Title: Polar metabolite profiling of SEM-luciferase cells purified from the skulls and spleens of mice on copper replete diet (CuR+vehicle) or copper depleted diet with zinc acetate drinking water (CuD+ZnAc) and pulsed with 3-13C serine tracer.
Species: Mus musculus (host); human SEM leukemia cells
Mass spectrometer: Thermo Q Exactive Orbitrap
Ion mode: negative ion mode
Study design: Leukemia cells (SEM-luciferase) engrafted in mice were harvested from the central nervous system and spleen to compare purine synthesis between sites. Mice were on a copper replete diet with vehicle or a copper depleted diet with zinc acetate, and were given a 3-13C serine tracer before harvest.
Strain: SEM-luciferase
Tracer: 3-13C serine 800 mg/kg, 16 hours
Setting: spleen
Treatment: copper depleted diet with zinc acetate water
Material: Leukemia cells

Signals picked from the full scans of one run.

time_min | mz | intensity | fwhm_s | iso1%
7.19 | 74.962 | 2.7e5 | 5 | -
7.21 | 288.998 | 1.5e6 | 28 | -
7.21 | 192.989 | 1.4e6 | 14 | -
7.21 | 294.992 | 1.3e6 | 15 | -
7.21 | 136.004 | 1.2e6 | 16 | -
7.21 | 296.989 | 7.7e5 | 17 | -
7.21 | 217.049 | 7.7e5 | 12 | -
7.21 | 361.040 | 5.2e5 | 25 | -
7.21 | 223.000 | 3.3e5 | 5 | -
7.21 | 246.043 | 2.8e5 | 6 | -
7.21 | 135.046 | 2.2e5 | 8 | -
7.23 | 127.999 | 8.1e5 | 52 | -
7.23 | 232.984 | 8.1e5 | 15 | -
7.23 | 282.055 | 7.8e5 | 10 | -
7.23 | 194.986 | 5.9e5 | 13 | -
7.23 | 363.075 | 4.0e5 | 14 | -
7.23 | 379.089 | 3.9e5 | 20 | -
7.23 | 234.981 | 3.5e5 | 6 | -
7.25 | 257.037 | 8.2e5 | 15 | -
7.25 | 341.074 | 6.4e5 | 16 | -
7.25 | 140.036 | 3.4e5 | 17 | -
7.27 | 248.974 | 2.7e6 | 93 | -
7.27 | 540.987 | 4.3e5 | 12 | -
7.29 | 213.982 | 2.5e6 | 74 | -
7.29 | 311.063 | 2.0e6 | 15 | -
7.29 | 158.994 | 1.5e6 | 12 | -
7.29 | 175.017 | 1.2e6 | 5 | -
7.29 | 202.973 | 8.0e5 | 16 | -
7.29 | 285.026 | 7.8e5 | 28 | -
7.29 | 385.063 | 6.7e5 | 20 | -
7.29 | 393.050 | 5.3e5 | 35 | -
7.29 | 335.027 | 4.7e5 | 10 | -
7.31 | 71.014 | 2.6e6 | 18 | -
7.31 | 305.016 | 9.6e5 | 20 | -
7.31 | 346.047 | 4.6e5 | 12 | -
7.31 | 213.017 | 3.0e5 | 9 | -
7.33 | 381.049 | 2.3e6 | 8 | -
7.33 | 347.044 | 1.7e6 | 25 | -
7.33 | 351.039 | 1.4e6 | 16 | -
7.33 | 288.041 | 1.0e6 | 13 | -
7.33 | 185.010 | 8.8e5 | 21 | -
7.33 | 323.044 | 8.6e5 | 18 | -
7.33 | 179.057 | 5.9e5 | 7 | -
7.33 | 235.046 | 5.9e5 | 24 | -
7.33 | 570.999 | 5.7e5 | 16 | -
7.35 | 218.031 | 1.5e6 | 25 | -
7.35 | 318.052 | 1.3e6 | 16 | -
7.35 | 319.032 | 1.2e6 | 16 | -
7.35 | 136.863 | 7.9e5 | 29 | -
7.35 | 293.041 | 6.1e5 | 6 | -
7.37 | 174.041 | 2.0e6 | 40 | -
7.37 | 134.865 | 1.8e6 | 18 | -
7.37 | 160.992 | 1.7e6 | 15 | -
7.37 | 396.972 | 1.5e6 | 11 | -
7.37 | 175.087 | 6.3e5 | 17 | -
7.37 | 187.025 | 6.3e5 | 9 | -
7.37 | 96.922 | 6.1e5 | 33 | -
7.37 | 322.050 | 4.7e5 | 13 | -
7.37 | 374.043 | 4.2e5 | 9 | -
7.39 | 317.033 | 1.7e6 | 18 | -
7.39 | 200.021 | 4.6e5 | 21 | -
7.39 | 100.012 | 3.3e5 | 23 | -
7.41 | 144.967 | 2.2e6 | 3 | -
7.41 | 313.034 | 4.8e5 | 14 | -
7.41 | 91.717 | 4.7e5 | 15 | -
7.41 | 182.995 | 3.5e5 | 8 | -
7.42 | 219.051 | 3.1e6 | 33 | -
7.42 | 331.068 | 7.4e5 | 8 | -
7.42 | 226.019 | 5.5e5 | 113 | -
7.42 | 303.050 | 4.8e5 | 14 | -
7.44 | 94.925 | 2.7e6 | 34 | -
7.44 | 168.837 | 7.9e5 | 7 | -
7.44 | 344.032 | 5.9e5 | 22 | -
7.44 | 373.079 | 5.1e5 | 21 | -
7.44 | 211.987 | 5.1e5 | 36 | -
7.46 | 170.834 | 1.0e6 | 17 | -
7.46 | 313.007 | 6.1e5 | 8 | -
7.48 | 145.005 | 3.0e6 | 18 | -
7.48 | 244.023 | 1.2e6 | 30 | -
7.48 | 130.957 | 4.8e5 | 11 | -
7.48 | 102.020 | 4.7e5 | 10 | -
7.50 | 247.047 | 2.4e6 | 23 | -
7.50 | 345.028 | 2.4e6 | 16 | -
7.50 | 286.001 | 1.5e6 | 10 | -
7.50 | 285.990 | 1.0e6 | 10 | -
7.50 | 222.992 | 8.6e5 | 23 | -
7.50 | 198.983 | 7.6e5 | 11 | -
7.50 | 299.022 | 4.8e5 | 14 | -
7.52 | 215.068 | 2.3e6 | 14 | -
7.52 | 196.986 | 1.4e6 | 21 | -
7.52 | 185.004 | 1.3e6 | 28 | -
7.52 | 86.001 | 8.7e5 | 8 | -
7.52 | 159.845 | 6.7e5 | 11 | -
7.52 | 328.037 | 6.2e5 | 19 | -
7.54 | 233.078 | 2.7e6 | 13 | -
7.54 | 216.994 | 2.2e6 | 24 | -
7.54 | 161.843 | 9.1e5 | 11 | -
7.54 | 214.013 | 3.9e5 | 10 | -
7.56 | 145.062 | 3.2e6 | 14 | -
7.56 | 329.033 | 2.9e6 | 17 | -
7.56 | 152.996 | 1.4e6 | 29 | -
7.56 | 215.033 | 1.1e6 | 30 | -
7.56 | 140.983 | 7.6e5 | 18 | -
7.56 | 178.976 | 6.4e5 | 19 | -
7.58 | 162.840 | 2.7e6 | 13 | -
7.58 | 174.965 | 7.1e5 | 8 | -
7.58 | 216.000 | 5.8e5 | 13 | -
7.58 | 74.940 | 5.0e5 | 11 | -
7.58 | 136.004 | 3.9e5 | 30 | -
7.58 | 246.020 | 3.4e5 | 16 | -
7.60 | 160.842 | 3.2e6 | 13 | -
7.60 | 321.967 | 1.8e6 | 14 | -
7.60 | 145.031 | 1.2e6 | 9 | -
7.60 | 323.964 | 5.1e5 | 13 | -
7.60 | 154.994 | 4.6e5 | 20 | -
7.62 | 72.943 | 1.7e6 | 18 | -
7.62 | 145.026 | 1.4e6 | 24 | -
7.62 | 70.946 | 1.3e6 | 15 | -
7.62 | 140.976 | 8.4e5 | 9 | -
7.62 | 187.025 | 7.4e5 | 19 | -
7.62 | 195.977 | 6.6e5 | 8 | -
7.62 | 291.084 | 4.5e5 | 6 | -
7.63 | 142.973 | 7.2e5 | 10 | -
7.63 | 172.026 | 4.4e5 | 8 | -
7.65 | 278.003 | 1.1e6 | 13 | -
7.65 | 117.008 | 6.5e5 | 15 | -
7.65 | 200.021 | 5.2e5 | 24 | -
7.65 | 285.026 | 4.1e5 | 9 | -
7.67 | 439.150 | 1.3e6 | 16 | -
7.67 | 231.063 | 1.0e6 | 9 | -
7.67 | 217.030 | 5.2e5 | 22 | -
7.69 | 112.988 | 3.1e6 | 51 | -
7.69 | 201.022 | 2.0e6 | 9 | -
7.69 | 174.962 | 2.0e6 | 13 | -
7.69 | 175.013 | 1.4e6 | 28 | -
7.69 | 175.089 | 1.4e6 | 5 | -
7.69 | 145.063 | 1.3e6 | 8 | -
7.69 | 212.999 | 1.3e6 | 15 | -
7.69 | 390.038 | 9.9e5 | 18 | -
7.69 | 324.066 | 9.3e5 | 22 | -
7.69 | 237.062 | 8.6e5 | 18 | -
7.69 | 200.025 | 6.9e5 | 13 | -
7.69 | 293.052 | 5.0e5 | 15 | -
7.69 | 245.007 | 4.9e5 | 13 | -
7.69 | 336.048 | 3.8e5 | 9 | -
7.69 | 279.073 | 3.6e5 | 16 | -
7.71 | 175.014 | 2.7e6 | 10 | -
7.71 | 359.044 | 1.9e6 | 21 | -
7.71 | 123.062 | 1.8e6 | 15 | -
7.71 | 228.010 | 1.7e6 | 20 | -
7.71 | 275.041 | 1.7e6 | 14 | -
7.71 | 391.090 | 1.4e6 | 15 | -
7.71 | 124.988 | 1.3e6 | 34 | -
7.71 | 154.063 | 1.2e6 | 16 | -
7.71 | 383.048 | 1.2e6 | 23 | -
7.71 | 562.955 | 1.1e6 | 9 | -
7.71 | 175.009 | 9.9e5 | 19 | -
7.71 | 235.046 | 9.8e5 | 23 | -
7.71 | 382.966 | 8.1e5 | 14 | -
7.71 | 155.035 | 7.2e5 | 21 | -
7.71 | 201.018 | 7.1e5 | 32 | -
7.71 | 193.008 | 6.1e5 | 29 | -
7.71 | 183.030 | 4.6e5 | 13 | -
7.71 | 379.090 | 4.1e5 | 18 | -
7.71 | 363.095 | 3.8e5 | 22 | -
7.73 | 357.069 | 2.4e6 | 7 | -
7.73 | 215.057 | 1.7e6 | 13 | -
7.73 | 233.067 | 9.0e5 | 23 | -
7.73 | 206.031 | 7.9e5 | 23 | -
7.73 | 175.051 | 3.9e5 | 8 | -
7.73 | 366.972 | 3.1e5 | 20 | -
7.75 | 75.009 | 1.1e6 | 18 | -
7.75 | 349.999 | 7.4e5 | 10 | -
7.75 | 331.089 | 5.8e5 | 5 | -
7.75 | 137.025 | 5.5e5 | 11 | -
7.75 | 451.091 | 4.1e5 | 11 | -
7.75 | 158.994 | 3.8e5 | 9 | -
7.75 | 561.972 | 3.7e5 | 10 | -
7.77 | 321.047 | 3.2e6 | 44 | -
7.77 | 364.058 | 2.8e6 | 13 | -
7.77 | 353.055 | 2.4e6 | 7 | -
7.77 | 383.065 | 2.4e6 | 7 | -
7.77 | 408.060 | 2.4e6 | 5 | -
7.77 | 152.989 | 2.2e6 | 29 | -
7.77 | 201.052 | 2.2e6 | 9 | -
7.77 | 276.988 | 2.1e6 | 5 | -
7.77 | 426.939 | 1.6e6 | 5 | -
7.77 | 578.950 | 1.5e6 | 14 | -
7.77 | 350.976 | 1.4e6 | 26 | -
7.77 | 336.063 | 1.4e6 | 6 | -
7.77 | 246.058 | 1.3e6 | 36 | -
7.77 | 293.177 | 1.3e6 | 21 | -
7.77 | 308.068 | 1.2e6 | 13 | -
7.77 | 586.995 | 1.1e6 | 6 | -
7.77 | 564.954 | 1.1e6 | 23 | -
7.77 | 260.994 | 1.0e6 | 3 | -
7.77 | 217.036 | 8.6e5 | 20 | -
7.77 | 242.177 | 8.2e5 | 20 | -
7.77 | 265.149 | 7.7e5 | 6 | -
7.77 | 275.014 | 6.4e5 | 22 | -
7.77 | 362.994 | 6.2e5 | 9 | -
7.77 | 274.057 | 5.9e5 | 8 | -
7.77 | 416.948 | 5.1e5 | 16 | -
7.77 | 118.999 | 5.1e5 | 13 | -
7.77 | 179.021 | 5.0e5 | 15 | -
7.77 | 379.070 | 4.6e5 | 18 | -
7.77 | 185.987 | 4.5e5 | 15 | -
7.77 | 280.974 | 4.2e5 | 11 | -
7.77 | 135.971 | 3.5e5 | 16 | -
7.77 | 335.017 | 3.5e5 | 16 | -
7.79 | 223.000 | 2.1e6 | 11 | -
7.79 | 272.089 | 1.5e6 | 23 | -
7.79 | 355.053 | 8.1e5 | 13 | -
7.79 | 275.093 | 7.0e5 | 22 | -
7.79 | 369.086 | 5.0e5 | 10 | -
7.79 | 164.983 | 4.1e5 | 8 | -
7.79 | 352.974 | 3.8e5 | 10 | -
7.81 | 224.997 | 5.7e5 | 10 | -
7.81 | 100.004 | 5.7e5 | 22 | -
7.81 | 333.047 | 5.5e5 | 14 | -
7.81 | 288.971 | 4.2e5 | 9 | -
7.81 | 356.058 | 4.2e5 | 17 | -
7.81 | 167.035 | 3.7e5 | 10 | -
7.81 | 281.973 | 3.7e5 | 13 | -
7.81 | 91.717 | 3.0e5 | 11 | -
7.83 | 348.063 | 2.4e6 | 18 | -
7.83 | 171.007 | 2.3e6 | 10 | -
7.83 | 318.097 | 1.8e6 | 11 | -
7.83 | 125.025 | 1.5e6 | 20 | -
7.83 | 283.265 | 1.3e6 | 20 | -
7.83 | 402.015 | 1.2e6 | 10 | -
7.83 | 409.100 | 8.3e5 | 23 | -
7.83 | 197.022 | 5.9e5 | 9 | -
7.83 | 291.073 | 5.1e5 | 37 | -
7.83 | 327.181 | 4.4e5 | 14 | -
7.83 | 361.041 | 3.9e5 | 15 | -
7.83 | 291.084 | 3.4e5 | 12 | -
7.83 | 148.994 | 3.4e5 | 15 | -
7.85 | 151.004 | 2.1e6 | 12 | -
7.85 | 363.056 | 1.7e6 | 11 | -
7.85 | 170.009 | 7.4e5 | 14 | -
7.85 | 333.020 | 5.6e5 | 17 | -
7.85 | 126.020 | 4.6e5 | 24 | -
7.85 | 664.121 | 4.1e5 | 10 | -
7.85 | 172.026 | 4.0e5 | 12 | -
7.85 | 159.030 | 3.6e5 | 15 | -
7.85 | 227.202 | 2.8e5 | 9 | -
7.85 | 115.040 | 2.8e5 | 12 | -
7.85 | 84.009 | 2.5e5 | 15 | -
7.85 | 74.962 | 2.4e5 | 12 | -
7.86 | 256.096 | 8.8e5 | 11 | -
7.86 | 565.947 | 5.4e5 | 14 | -
7.86 | 439.091 | 4.4e5 | 10 | -
7.86 | 274.972 | 4.3e5 | 12 | -
7.86 | 122.025 | 3.8e5 | 24 | -
7.86 | 202.973 | 3.8e5 | 9 | -
7.86 | 276.037 | 3.2e5 | 12 | -
7.86 | 200.986 | 2.5e5 | 7 | -
7.88 | 563.951 | 3.1e6 | 21 | -
7.88 | 212.003 | 1.7e6 | 14 | -
7.88 | 138.015 | 6.8e5 | 10 | -
7.88 | 291.970 | 6.7e5 | 10 | -
7.88 | 137.007 | 6.4e5 | 10 | -
7.88 | 92.048 | 6.2e5 | 14 | -
7.88 | 121.012 | 6.0e5 | 12 | -
7.88 | 275.980 | 3.7e5 | 14 | -
7.88 | 116.036 | 3.1e5 | 13 | -
7.88 | 448.079 | 1.9e5 | 8 | -
7.90 | 88.041 | 2.1e6 | 15 | -
7.90 | 432.026 | 1.7e6 | 10 | 17
7.90 | 166.999 | 6.9e5 | 13 | -
7.90 | 193.036 | 5.9e5 | 14 | -
7.90 | 134.048 | 4.7e5 | 14 | -
7.90 | 394.064 | 4.5e5 | 14 | -
7.90 | 123.009 | 4.5e5 | 9 | -
7.90 | 137.941 | 4.4e5 | 20 | -
7.90 | 168.985 | 4.4e5 | 17 | -
7.90 | 161.036 | 4.2e5 | 16 | -
7.90 | 189.041 | 4.2e5 | 11 | -
7.90 | 156.002 | 3.8e5 | 9 | -
7.90 | 448.020 | 3.8e5 | 10 | -
7.90 | 335.953 | 3.4e5 | 7 | -
7.90 | 111.020 | 3.3e5 | 14 | -
7.90 | 425.059 | 3.0e5 | 9 | -
7.90 | 151.994 | 3.0e5 | 7 | -
7.90 | 285.026 | 2.9e5 | 9 | -
7.90 | 107.992 | 2.8e5 | 9 | -
7.90 | 229.959 | 2.8e5 | 7 | -
7.90 | 153.031 | 2.7e5 | 8 | -
7.90 | 284.268 | 2.7e5 | 10 | -
7.90 | 319.068 | 2.7e5 | 12 | -
7.90 | 303.976 | 2.5e5 | 8 | -
7.90 | 499.096 | 2.5e5 | 7 | -
7.90 | 217.030 | 2.5e5 | 7 | -
7.90 | 304.062 | 2.5e5 | 9 | -
7.90 | 321.082 | 2.3e5 | 12 | -
7.92 | 255.233 | 2.4e6 | 21 | 20
7.92 | 80.965 | 1.3e6 | 18 | -
7.92 | 165.002 | 7.1e5 | 9 | -
7.92 | 295.886 | 5.0e5 | 13 | -
7.92 | 307.067 | 4.7e5 | 9 | -
7.92 | 100.986 | 3.8e5 | 14 | -
7.92 | 430.010 | 3.7e5 | 13 | -
7.92 | 329.033 | 3.3e5 | 8 | -
7.92 | 320.052 | 3.2e5 | 9 | -
7.92 | 128.010 | 3.1e5 | 9 | -
7.92 | 223.046 | 3.1e5 | 9 | -
7.92 | 80.012 | 2.6e5 | 12 | -
7.94 | 303.466 | 2.0e6 | 16 | 20
7.94 | 383.987 | 1.6e6 | 13 | 27
7.94 | 127.999 | 1.1e6 | 17 | -
7.94 | 331.049 | 9.0e5 | 10 | -
7.94 | 135.945 | 8.6e5 | 23 | -
7.94 | 461.076 | 8.3e5 | 12 | -
7.94 | 320.966 | 6.2e5 | 14 | -
7.94 | 419.065 | 5.8e5 | 15 | -
7.94 | 347.027 | 5.6e5 | 24 | -
7.94 | 297.884 | 3.5e5 | 8 | -
7.94 | 460.080 | 3.1e5 | 7 | -
7.94 | 391.053 | 2.0e5 | 7 | -
7.96 | 435.079 | 3.2e6 | 21 | -
7.96 | 234.981 | 1.4e6 | 16 | -
7.96 | 335.063 | 1.3e6 | 14 | -
7.96 | 281.471 | 1.2e6 | 20 | -
7.96 | 166.055 | 9.5e5 | 14 | -
7.96 | 153.020 | 5.7e5 | 13 | -
7.96 | 121.030 | 5.5e5 | 14 | -
7.96 | 136.994 | 3.4e5 | 7 | -
7.96 | 129.031 | 2.8e5 | 12 | -
7.96 | 352.955 | 2.7e5 | 10 | -
7.98 | 203.020 | 2.4e6 | 10 | -
7.98 | 335.044 | 1.3e6 | 13 | -
7.98 | 389.054 | 3.4e5 | 9 | -
8.00 | 136.041 | 6.6e5 | 12 | -
8.00 | 177.041 | 4.7e5 | 17 | -
8.00 | 430.999 | 3.6e5 | 8 | -
8.00 | 362.043 | 2.9e5 | 9 | -
8.02 | 145.062 | 2.1e6 | 11 | -
8.02 | 347.044 | 1.6e6 | 10 | -
8.02 | 449.076 | 8.3e5 | 8 | -
8.02 | 313.054 | 6.3e5 | 15 | -
8.02 | 205.036 | 6.2e5 | 7 | -
8.02 | 229.987 | 6.1e5 | 16 | -
8.02 | 445.044 | 6.0e5 | 9 | -
8.02 | 572.002 | 5.5e5 | 5 | -
8.02 | 295.068 | 4.5e5 | 25 | -
8.02 | 366.041 | 3.6e5 | 7 | -
8.02 | 428.053 | 3.5e5 | 6 | -
8.04 | 389.035 | 2.5e6 | 8 | -
8.04 | 218.031 | 2.0e6 | 24 | -
8.04 | 429.049 | 1.8e6 | 9 | -
8.04 | 189.004 | 1.7e6 | 25 | -
8.04 | 251.078 | 8.2e5 | 9 | -
8.04 | 407.064 | 6.4e5 | 7 | -
8.04 | 146.046 | 5.3e5 | 15 | -
8.06 | 393.050 | 2.8e6 | 11 | -
8.06 | 522.088 | 2.3e6 | 8 | -
8.06 | 372.032 | 1.8e6 | 7 | -
8.08 | 361.049 | 1.1e6 | 5 | -
8.09 | 607.939 | 3.1e6 | 11 | -
8.09 | 126.003 | 2.1e6 | 14 | -
8.11 | 138.986 | 2.0e6 | 28 | -
8.21 | 487.202 | 3.0e6 | 47 | -
8.21 | 353.994 | 2.3e6 | 13 | -
8.27 | 375.004 | 3.1e6 | 34 | -
8.29 | 91.717 | 2.5e6 | 30 | -
8.31 | 349.042 | 1.9e6 | 25 | -
8.40 | 501.217 | 2.9e6 | 46 | -
8.42 | 389.014 | 3.1e6 | 37 | -
8.48 | 73.030 | 3.0e6 | 13 | -
8.48 | 139.004 | 1.5e6 | 19 | -
8.52 | 72.993 | 2.0e6 | 25 | -
8.54 | 98.967 | 2.0e6 | 53 | -
8.59 | 175.061 | 2.6e6 | 17 | -
8.61 | 198.986 | 1.1e6 | 133 | -
8.61 | 136.994 | 1.1e6 | 13 | -
8.63 | 723.174 | 2.4e6 | 9 | -
8.65 | 229.977 | 3.2e6 | 9 | -
8.65 | 152.060 | 2.6e6 | 11 | -
8.65 | 175.068 | 1.2e6 | 14 | -
8.65 | 861.204 | 1.1e6 | 7 | -
8.67 | 247.047 | 1.9e6 | 23 | -
8.67 | 287.042 | 1.4e6 | 7 | -
8.67 | 212.066 | 1.4e6 | 9 | -
8.67 | 177.041 | 1.2e6 | 7 | -
8.67 | 268.056 | 1.2e6 | 9 | -
8.69 | 152.989 | 2.2e6 | 25 | -
8.69 | 259.985 | 1.7e6 | 58 | -
8.69 | 278.061 | 1.3e6 | 23 | -
8.69 | 262.019 | 1.2e6 | 11 | -
8.69 | 256.056 | 1.1e6 | 11 | -
8.69 | 825.132 | 7.3e5 | 10 | -
8.71 | 321.047 | 2.9e6 | 23 | -
8.71 | 154.015 | 1.5e6 | 13 | -
8.71 | 253.032 | 1.4e6 | 11 | -
8.71 | 688.105 | 1.1e6 | 15 | -
8.71 | 74.025 | 1.0e6 | 7 | -
8.71 | 140.983 | 7.7e5 | 11 | -
8.73 | 409.100 | 1.9e6 | 18 | -
8.73 | 297.154 | 1.5e6 | 58 | -
